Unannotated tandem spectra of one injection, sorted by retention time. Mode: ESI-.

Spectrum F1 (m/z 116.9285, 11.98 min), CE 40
72.5780, 4; 81.1379, 5; 82.0018, 5; 82.8643, 4; 99.7357, 5; 100.9260, 100

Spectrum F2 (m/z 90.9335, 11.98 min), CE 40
59.9672, 7; 74.9908, 100; 90.9336, 23

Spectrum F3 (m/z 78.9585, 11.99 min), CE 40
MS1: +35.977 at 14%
78.9189, 1; 78.9591, 100

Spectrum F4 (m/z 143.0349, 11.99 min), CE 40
55.9966, 91; 59.6351, 94; 90.8468, 100; 118.7788, 96

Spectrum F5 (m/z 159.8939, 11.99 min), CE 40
106.8771, 1; 113.9265, 1; 142.8911, 7; 159.8940, 100

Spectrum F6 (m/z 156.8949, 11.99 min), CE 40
78.9591, 100

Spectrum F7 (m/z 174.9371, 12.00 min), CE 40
78.9590, 43; 156.9462, 100

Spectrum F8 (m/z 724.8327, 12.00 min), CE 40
78.9589, 13; 102.8746, 9; 156.9460, 68; 174.9564, 100; 258.8834, 13; 276.8923, 10; 296.1488, 7; 336.8690, 34; 350.9222, 12; 354.8793, 27; 372.8922, 97; 548.8582, 12

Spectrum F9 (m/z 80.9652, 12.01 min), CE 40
78.9591, 48; 80.9653, 100

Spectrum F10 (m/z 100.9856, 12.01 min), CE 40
66.0836, 53; 73.0296, 100; 88.8903, 57

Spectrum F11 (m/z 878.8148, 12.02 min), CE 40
131.0653, 14; 146.1671, 14; 156.9461, 78; 174.9572, 100; 245.1428, 15; 279.8658, 14; 350.9220, 57; 477.8311, 16; 636.1048, 16

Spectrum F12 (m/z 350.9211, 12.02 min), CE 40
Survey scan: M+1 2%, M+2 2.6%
78.9590, 21; 156.9462, 82; 174.9568, 100

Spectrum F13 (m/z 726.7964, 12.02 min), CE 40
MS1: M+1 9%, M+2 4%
78.9589, 6; 156.9458, 9; 276.8883, 9; 278.8694, 19; 338.8607, 4; 356.8564, 44; 374.8671, 100; 550.8327, 20

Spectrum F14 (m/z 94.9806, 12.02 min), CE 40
68.2641, 4; 77.9696, 100; 78.9591, 5

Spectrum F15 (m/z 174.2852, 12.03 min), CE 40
78.9590, 39; 156.9461, 100

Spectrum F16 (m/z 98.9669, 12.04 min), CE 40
51.3232, 79; 85.4593, 99; 95.2225, 100

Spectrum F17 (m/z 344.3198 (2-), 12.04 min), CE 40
58.4134, 7; 58.5138, 7; 70.7238, 8; 72.4228, 8; 77.4936, 8; 78.9592, 22; 100.3010, 8; 118.9694, 9; 231.4936, 9; 271.0227, 9; 278.6143, 8; 288.0023, 8; 298.8407, 54; 335.3145, 100; 335.8169, 12; 344.3178, 42; 389.8000, 13

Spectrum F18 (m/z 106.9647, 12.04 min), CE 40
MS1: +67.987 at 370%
76.9799, 15; 78.9591, 100; 99.0214, 9

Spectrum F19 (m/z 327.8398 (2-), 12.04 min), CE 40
57.2686, 6; 60.1585, 5; 70.4821, 6; 76.8847, 7; 78.9591, 23; 98.1372, 6; 103.6905, 6; 117.8201, 5; 120.4320, 6; 288.8470, 39; 318.3392, 11; 318.8391, 23; 327.8409, 100; 338.8623, 10

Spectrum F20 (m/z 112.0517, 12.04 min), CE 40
51.2850, 19; 112.0519, 100

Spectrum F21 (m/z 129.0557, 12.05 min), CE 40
51.3710, 84; 110.1627, 100

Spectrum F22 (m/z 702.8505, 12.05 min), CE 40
78.9590, 10; 122.9981, 5; 156.9464, 63; 174.9569, 100; 350.9225, 42; 379.0996, 6; 381.2815, 6; 432.0509, 6

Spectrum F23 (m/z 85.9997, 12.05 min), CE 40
55.1095, 6; 57.1334, 6; 85.9997, 100

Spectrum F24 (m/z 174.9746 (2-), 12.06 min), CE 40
78.9591, 30; 156.9463, 100

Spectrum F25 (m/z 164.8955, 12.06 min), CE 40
74.9908, 5; 75.0088, 3; 106.0895, 2; 108.9171, 2; 121.0296, 26; 136.0543, 2; 147.8933, 3; 149.0096, 43; 162.0322, 2; 164.8957, 100

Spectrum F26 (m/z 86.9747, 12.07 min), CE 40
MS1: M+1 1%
78.9591, 100

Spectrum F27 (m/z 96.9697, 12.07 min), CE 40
78.9591, 100; 78.9668, 22; 96.9696, 13

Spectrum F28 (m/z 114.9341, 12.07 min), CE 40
97.9314, 31; 114.9342, 100

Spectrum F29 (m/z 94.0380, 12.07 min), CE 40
66.0350, 5; 66.0432, 4; 76.9700, 18; 94.0379, 100

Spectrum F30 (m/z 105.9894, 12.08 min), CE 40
59.9964, 100; 78.9588, 15; 105.9896, 10

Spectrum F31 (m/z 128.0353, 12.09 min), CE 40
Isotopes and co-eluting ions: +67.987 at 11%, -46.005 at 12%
50.2626, 46; 52.5377, 41; 76.4396, 47; 80.5101, 47; 120.1750, 49; 128.0355, 100

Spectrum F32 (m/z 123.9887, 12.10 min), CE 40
66.5506, 65; 78.9592, 100

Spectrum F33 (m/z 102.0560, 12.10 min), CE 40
62.0361, 47; 73.0295, 56; 95.1617, 42; 102.0561, 100

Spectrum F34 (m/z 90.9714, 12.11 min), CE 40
59.9672, 6; 74.9908, 100

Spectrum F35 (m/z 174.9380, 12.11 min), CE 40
78.9590, 42; 156.9462, 100

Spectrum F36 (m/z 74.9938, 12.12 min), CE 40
59.9671, 59; 71.0522, 6; 72.9933, 5; 74.9903, 45; 74.9947, 100

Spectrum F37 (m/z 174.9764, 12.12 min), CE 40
78.9590, 41; 156.9462, 100

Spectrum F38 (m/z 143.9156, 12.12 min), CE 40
71.2386, 54; 72.9702, 56; 99.9257, 100

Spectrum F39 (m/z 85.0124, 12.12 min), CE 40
61.5254, 100; 77.8146, 97

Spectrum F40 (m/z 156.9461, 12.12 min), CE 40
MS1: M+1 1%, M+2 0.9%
78.9590, 100; 156.9462, 84

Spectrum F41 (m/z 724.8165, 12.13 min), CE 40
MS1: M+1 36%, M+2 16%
78.9590, 11; 114.9937, 6; 135.8433, 6; 156.9463, 62; 174.9565, 81; 258.8820, 9; 276.8939, 10; 336.8698, 26; 347.9392, 6; 354.8793, 25; 372.8926, 100; 548.8599, 10; 632.4701, 7; 635.0474, 8

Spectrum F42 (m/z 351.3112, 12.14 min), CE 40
78.9590, 26; 156.9461, 84; 174.9567, 100

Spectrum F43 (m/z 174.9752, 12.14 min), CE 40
78.9590, 45; 156.9461, 100

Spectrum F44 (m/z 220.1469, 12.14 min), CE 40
55.0444, 2; 55.0469, 1; 108.8647, 1; 148.0533, 5; 205.1237, 29; 220.1476, 100

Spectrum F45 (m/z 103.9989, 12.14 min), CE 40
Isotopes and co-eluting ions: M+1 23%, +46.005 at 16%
52.0611, 83; 80.4633, 97; 92.6400, 100

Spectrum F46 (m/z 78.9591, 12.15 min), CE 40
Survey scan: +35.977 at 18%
78.9190, 1; 78.9591, 100

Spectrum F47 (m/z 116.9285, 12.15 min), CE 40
75.7375, 5; 87.8798, 4; 88.6930, 5; 95.1136, 6; 100.9259, 100

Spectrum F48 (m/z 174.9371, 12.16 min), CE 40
78.9591, 45; 156.9462, 100

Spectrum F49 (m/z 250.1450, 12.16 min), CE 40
69.0656, 3; 78.9591, 32; 178.0506, 8; 216.8511, 18; 217.8490, 7; 231.8748, 32; 232.8732, 9; 250.1453, 100

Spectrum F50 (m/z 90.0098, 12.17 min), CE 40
58.9764, 3; 61.4650, 3; 61.8665, 3; 66.8554, 3; 70.5159, 3; 90.0098, 100

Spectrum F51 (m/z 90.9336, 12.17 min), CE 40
59.9672, 8; 74.9908, 100; 90.9335, 26

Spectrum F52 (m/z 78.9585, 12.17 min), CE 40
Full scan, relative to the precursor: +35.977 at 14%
78.9190, 1; 78.9591, 100

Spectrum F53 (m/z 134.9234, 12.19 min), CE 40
104.2766, 67; 130.3166, 100

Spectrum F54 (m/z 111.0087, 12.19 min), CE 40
65.9987, 100; 104.9661, 48

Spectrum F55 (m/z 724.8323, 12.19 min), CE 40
60.9495, 7; 78.9593, 12; 156.9463, 65; 174.9566, 87; 258.8828, 15; 276.8929, 10; 336.8703, 29; 354.8806, 20; 372.8930, 100; 548.8574, 9

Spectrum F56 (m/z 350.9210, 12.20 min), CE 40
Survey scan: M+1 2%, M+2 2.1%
78.9590, 22; 156.9462, 76; 174.9568, 100

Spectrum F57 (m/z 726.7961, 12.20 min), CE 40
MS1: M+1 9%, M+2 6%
78.9592, 7; 156.9466, 10; 276.8900, 11; 278.8689, 25; 338.8609, 7; 356.8561, 43; 374.8667, 100; 550.8322, 17

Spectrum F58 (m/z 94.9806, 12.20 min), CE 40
59.3733, 4; 77.3230, 4; 77.9696, 100

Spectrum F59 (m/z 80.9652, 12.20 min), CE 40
62.9640, 4; 78.9590, 49; 80.9653, 100

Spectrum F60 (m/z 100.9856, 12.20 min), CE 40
56.9955, 100; 59.0137, 61

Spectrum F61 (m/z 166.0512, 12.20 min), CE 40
79.9574, 55; 80.9651, 3; 136.0529, 4; 166.0542, 100

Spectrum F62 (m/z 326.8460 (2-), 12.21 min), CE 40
58.7654, 12; 78.9589, 39; 88.4308, 15; 170.2840, 14; 177.4713, 20; 246.8204, 33; 257.3375, 16; 282.4692, 15; 287.8495, 42; 288.3489, 17; 296.8607, 27; 308.8554, 15; 317.8372, 80; 326.8441, 100; 344.7975, 17

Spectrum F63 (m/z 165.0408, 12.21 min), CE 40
66.0071, 4; 74.9907, 10; 75.0086, 5; 121.0294, 47; 147.8935, 6; 149.0095, 100; 150.0327, 4; 160.0101, 5; 165.0411, 18

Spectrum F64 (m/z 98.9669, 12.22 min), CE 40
80.6880, 91; 89.4513, 100

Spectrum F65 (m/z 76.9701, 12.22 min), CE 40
59.9672, 4; 59.9852, 1; 76.9701, 100

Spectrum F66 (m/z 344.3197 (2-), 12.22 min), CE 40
51.6203, 12; 57.6228, 12; 78.9589, 24; 104.7024, 15; 129.8462, 12; 154.6618, 14; 220.9143, 13; 230.3587, 14; 285.7302, 14; 295.1345, 12; 298.8397, 42; 304.2551, 18; 335.3151, 100; 335.8153, 18; 344.3183, 40; 389.7996, 13

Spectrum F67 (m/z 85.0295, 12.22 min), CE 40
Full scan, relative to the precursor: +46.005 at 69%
55.1464, 59; 85.0296, 100

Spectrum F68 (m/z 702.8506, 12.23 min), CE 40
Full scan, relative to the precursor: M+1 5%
78.9592, 7; 156.9463, 72; 174.9566, 100; 304.2733, 8; 350.9225, 45; 368.6591, 7; 380.1562, 6; 607.7661, 7

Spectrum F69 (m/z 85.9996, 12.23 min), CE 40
62.0013, 6; 71.4774, 6; 74.6663, 7; 76.0000, 5; 85.9996, 100

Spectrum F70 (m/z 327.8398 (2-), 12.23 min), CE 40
65.2126, 4; 78.9590, 19; 79.6499, 4; 142.6891, 4; 145.0044, 5; 170.1813, 4; 232.9467, 5; 264.8369, 5; 288.8470, 60; 289.3463, 5; 296.8607, 5; 316.8244, 8; 318.8382, 13; 327.8406, 100; 338.8571, 8; 413.7999, 4; 451.9734, 4; 551.7146, 5

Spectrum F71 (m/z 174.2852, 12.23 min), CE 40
78.9591, 44; 156.9461, 100

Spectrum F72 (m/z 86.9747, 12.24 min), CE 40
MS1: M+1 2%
78.9591, 100

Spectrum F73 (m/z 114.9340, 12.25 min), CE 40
65.1694, 3; 66.6591, 3; 67.4104, 3; 68.6405, 3; 97.9315, 32; 112.3821, 3; 114.9340, 100

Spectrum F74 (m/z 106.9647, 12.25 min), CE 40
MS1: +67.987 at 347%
61.6186, 12; 65.7506, 14; 76.9798, 48; 78.5249, 12; 78.9591, 100

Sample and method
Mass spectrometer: Thermo Q Exactive HF-X Orbitrap
Run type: pooled QC
Method: negative ion data-dependent MS/MS
Sample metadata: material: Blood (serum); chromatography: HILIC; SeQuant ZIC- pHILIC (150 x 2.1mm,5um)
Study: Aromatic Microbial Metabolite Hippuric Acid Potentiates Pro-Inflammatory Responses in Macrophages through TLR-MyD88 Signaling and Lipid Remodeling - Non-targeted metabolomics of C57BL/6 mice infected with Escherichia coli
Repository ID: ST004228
